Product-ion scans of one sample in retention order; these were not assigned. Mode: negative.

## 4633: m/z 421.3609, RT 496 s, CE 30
253.2173:8 185.9546:1 185.0931:2 185.0224:100 184.8961:1 184.8821:1 167.0119:16 152.9953:10 110.9849:41 104.9737:1

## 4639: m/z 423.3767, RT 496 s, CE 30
255.2332:100 185.0220:2

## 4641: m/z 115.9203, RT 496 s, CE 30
101.2030:100

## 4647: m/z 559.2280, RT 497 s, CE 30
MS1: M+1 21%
515.2512:6 423.2529:21 311.7521:5 255.2329:100

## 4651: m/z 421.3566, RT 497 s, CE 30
253.2176:10 185.1160:2 185.0915:2 185.0218:100 167.0114:13 152.9951:12 137.0019:2 110.9847:46

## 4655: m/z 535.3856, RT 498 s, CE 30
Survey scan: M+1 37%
489.3792:100 255.2282:53 201.3427:23

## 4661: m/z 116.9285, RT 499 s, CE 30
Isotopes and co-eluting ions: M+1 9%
100.9256:100

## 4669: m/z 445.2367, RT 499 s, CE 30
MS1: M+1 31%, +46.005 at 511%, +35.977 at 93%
277.2167:100

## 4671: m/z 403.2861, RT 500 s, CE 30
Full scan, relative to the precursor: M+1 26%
403.2819:44 117.0340:100

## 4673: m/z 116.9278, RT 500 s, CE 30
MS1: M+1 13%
100.9255:100

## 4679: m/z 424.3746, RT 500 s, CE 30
256.3199:2 256.2364:100 255.2331:30 185.0228:1 110.9864:1

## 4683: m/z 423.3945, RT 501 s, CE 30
255.2331:100 185.0224:2

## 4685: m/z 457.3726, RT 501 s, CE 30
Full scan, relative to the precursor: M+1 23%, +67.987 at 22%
457.3718:34 385.3146:100 367.3070:8 313.2559:11

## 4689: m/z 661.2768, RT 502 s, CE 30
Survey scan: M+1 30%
661.2753:21 433.2352:40 255.2337:100 171.0064:91 152.9959:92

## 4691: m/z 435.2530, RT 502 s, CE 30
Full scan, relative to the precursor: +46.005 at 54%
267.2343:100

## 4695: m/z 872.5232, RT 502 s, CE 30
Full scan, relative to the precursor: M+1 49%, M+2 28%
734.2794:16 130.9442:100 100.9335:47

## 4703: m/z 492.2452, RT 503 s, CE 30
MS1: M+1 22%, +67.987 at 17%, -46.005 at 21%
256.2363:100 255.2330:31

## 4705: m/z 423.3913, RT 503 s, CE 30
255.2329:100 185.0222:2

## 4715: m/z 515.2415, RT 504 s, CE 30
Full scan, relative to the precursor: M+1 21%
279.2327:100 191.0576:30 179.0341:10

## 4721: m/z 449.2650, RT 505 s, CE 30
281.2499:100

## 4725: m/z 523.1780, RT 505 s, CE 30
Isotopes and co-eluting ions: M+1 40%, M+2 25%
178.8837:100

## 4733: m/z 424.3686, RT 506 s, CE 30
256.3099:1 256.2366:100 256.1848:2 255.2328:29 167.0114:2

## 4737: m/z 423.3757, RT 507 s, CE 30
255.3197:1 255.2331:100 185.0223:1 167.0120:2

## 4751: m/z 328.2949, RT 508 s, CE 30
328.2941:26 282.2886:100

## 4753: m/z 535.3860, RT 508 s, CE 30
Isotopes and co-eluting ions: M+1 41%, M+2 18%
489.3875:68 489.3766:100 408.8371:54

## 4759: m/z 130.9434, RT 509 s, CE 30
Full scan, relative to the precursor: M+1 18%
100.9331:100

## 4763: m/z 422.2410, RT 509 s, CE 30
185.0229:100

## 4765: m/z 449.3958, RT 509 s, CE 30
281.3530:5 281.2489:100 185.0219:2

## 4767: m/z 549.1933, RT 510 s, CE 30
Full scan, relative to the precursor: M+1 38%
549.1923:100 193.9081:86 164.9070:56

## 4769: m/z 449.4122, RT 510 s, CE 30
281.2488:100 185.0226:1 167.0108:1

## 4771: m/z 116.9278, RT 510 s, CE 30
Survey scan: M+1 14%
100.9246:100

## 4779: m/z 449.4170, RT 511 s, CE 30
281.3510:2 281.2488:100 185.0225:1

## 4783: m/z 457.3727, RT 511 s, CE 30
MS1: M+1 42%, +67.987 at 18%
457.3716:47 385.3159:100 367.3029:5 313.2592:12

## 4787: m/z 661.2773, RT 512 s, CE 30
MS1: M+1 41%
661.2744:49 433.2341:43 255.2301:52 171.0053:100 152.9954:100

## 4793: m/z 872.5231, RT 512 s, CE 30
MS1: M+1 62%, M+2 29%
566.0945:4 130.9441:100 100.9338:49

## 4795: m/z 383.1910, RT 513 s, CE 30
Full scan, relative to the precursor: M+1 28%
116.9279:100 100.9334:23

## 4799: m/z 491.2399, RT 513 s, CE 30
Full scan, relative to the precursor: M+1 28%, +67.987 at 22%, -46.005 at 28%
255.2333:100 167.0109:8

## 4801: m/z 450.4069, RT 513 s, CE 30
282.8298:1 282.3466:4 282.2520:100 281.2482:21 185.0223:1 167.0114:1

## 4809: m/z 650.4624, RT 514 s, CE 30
650.4584:93 366.1882:100 283.2661:17

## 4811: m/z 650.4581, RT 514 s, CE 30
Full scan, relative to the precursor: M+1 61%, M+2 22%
650.4617:94 366.1879:100 348.1760:8 283.2634:10

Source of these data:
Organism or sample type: Ipomoea batatas
MS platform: Shimadzu LCMS-9030
Study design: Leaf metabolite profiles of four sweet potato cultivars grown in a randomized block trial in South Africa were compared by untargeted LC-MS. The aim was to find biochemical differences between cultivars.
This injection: extract: 80% methanol; strain: Jane; material: leaves; method: reversed-phase C18, negative mode, Shimadzu LCMS-9030 qTOF; number: 1
Dataset: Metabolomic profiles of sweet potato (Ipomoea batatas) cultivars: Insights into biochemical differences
